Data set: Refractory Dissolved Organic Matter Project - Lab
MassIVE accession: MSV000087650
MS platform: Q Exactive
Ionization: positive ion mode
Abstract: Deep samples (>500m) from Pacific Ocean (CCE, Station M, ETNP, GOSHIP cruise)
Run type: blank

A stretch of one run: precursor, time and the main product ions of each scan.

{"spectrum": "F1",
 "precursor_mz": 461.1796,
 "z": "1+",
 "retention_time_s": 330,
 "m_z": [461.182,443.211,443.172,429.121,415.215,401.163,397.167,383.151,383.114,379.193,369.135,355.155,341.142,341.104,337.145,327.160,325.107,323.129,269.118,255.102,193.085,179.070],
 "abundance": [100,7,10,6,7,9,7,8,6,7,5,8,7,5,8,6,8,7,5,6,5,5]}

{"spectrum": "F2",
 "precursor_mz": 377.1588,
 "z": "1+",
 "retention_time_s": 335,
 "m_z": [377.160,359.187,359.151,359.113,345.135,345.098,341.140,331.192,331.155,327.124,317.140,317.104,313.144,303.124,299.166,299.130,299.093,285.114,281.118,271.132,257.118,257.081],
 "abundance": [100,7,17,4,9,6,5,5,11,5,12,7,6,5,5,7,5,6,5,7,5,5]}

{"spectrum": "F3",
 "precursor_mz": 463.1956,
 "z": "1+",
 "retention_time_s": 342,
 "m_z": [445.189,431.172,427.176,419.172,417.193,417.153,413.163,403.179,399.182,385.166,367.155,357.135,353.178,353.137,339.161,339.124,325.145,311.127,297.150,153.054,151.076,135.080],
 "abundance": [74,43,36,44,49,36,36,47,67,100,43,44,41,39,44,45,53,40,36,38,43,40]}

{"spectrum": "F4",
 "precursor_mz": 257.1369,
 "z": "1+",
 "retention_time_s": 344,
 "m_z": [257.135,239.106,229.121,229.085,215.106,215.068,211.130,201.090,197.094],
 "abundance": [100,1,1,1,1,1,6,1,1]}

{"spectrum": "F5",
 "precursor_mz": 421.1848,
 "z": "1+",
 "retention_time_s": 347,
 "m_z": [421.191,403.175,389.162,389.122,385.166,377.156,375.181,371.148,361.165,361.129,357.170,347.151,343.155,343.118,329.139,329.103,325.145,325.107,315.159,315.124,311.128,301.107],
 "abundance": [100,19,15,9,9,9,12,10,15,10,12,8,20,9,10,8,10,7,11,7,7,7]}

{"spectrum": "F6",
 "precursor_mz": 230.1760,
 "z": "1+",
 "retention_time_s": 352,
 "m_z": [227.999,215.084,212.164,202.095,202.086,197.928,174.091,128.070,124.987,121.130,93.980,70.049,67.090],
 "abundance": [54,60,58,33,30,35,100,32,49,35,31,33,30]}

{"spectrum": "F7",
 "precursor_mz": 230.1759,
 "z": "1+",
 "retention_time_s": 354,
 "m_z": [215.085,212.115,202.129,188.078,174.090,159.169,133.929,116.972,79.962,53.933,53.912],
 "abundance": [43,59,36,45,100,32,35,34,30,28,27]}

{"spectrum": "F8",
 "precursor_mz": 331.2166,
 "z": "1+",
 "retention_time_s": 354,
 "m_z": [331.216,313.181,313.144,313.108,313.072,303.160,299.129,299.092,289.144,285.149,285.113,271.132,271.096,271.059,267.138,257.153,257.116,253.121,253.085,243.136,243.100,229.122],
 "abundance": [100,3,7,6,2,3,4,3,3,7,5,7,6,3,3,3,5,3,3,3,3,2]}

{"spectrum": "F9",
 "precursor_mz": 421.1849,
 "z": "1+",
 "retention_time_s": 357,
 "m_z": [421.190,403.177,389.162,389.123,385.165,377.159,375.180,371.148,361.166,361.129,357.171,343.156,343.118,329.140,325.145,315.161,315.124,311.129,301.144,297.150,283.135,283.096],
 "abundance": [100,17,13,6,9,8,11,10,16,6,12,18,8,9,11,9,7,7,6,8,7,6]}

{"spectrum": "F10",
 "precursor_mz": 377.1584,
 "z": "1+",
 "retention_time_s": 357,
 "m_z": [377.160,359.188,359.151,345.136,345.099,341.177,331.192,331.156,327.124,317.176,317.140,317.105,313.180,313.145,299.129,299.093,285.145,285.113,271.133,257.117,253.121,229.123],
 "abundance": [100,8,12,10,6,4,5,11,4,4,10,5,4,5,9,4,4,5,7,4,4,4]}

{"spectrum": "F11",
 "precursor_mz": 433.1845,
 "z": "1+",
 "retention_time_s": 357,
 "m_z": [433.188,415.215,415.175,401.160,401.120,397.202,387.218,387.180,383.145,373.165,373.128,369.207,369.170,355.154,351.158,341.140,337.143,327.159,313.106,309.149,299.163,295.132],
 "abundance": [100,7,13,7,9,6,7,11,7,10,8,6,9,11,6,8,8,8,6,6,6,6]}

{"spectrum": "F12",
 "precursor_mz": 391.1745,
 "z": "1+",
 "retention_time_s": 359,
 "m_z": [391.176,383.999,373.203,373.167,373.128,359.151,359.112,355.155,345.172,345.135,341.140,331.156,331.119,327.161,317.140,313.145,313.109,299.130,299.094,285.146,285.115,149.023],
 "abundance": [100,5,6,15,5,9,6,6,12,5,6,11,6,9,5,10,6,6,5,8,6,19]}
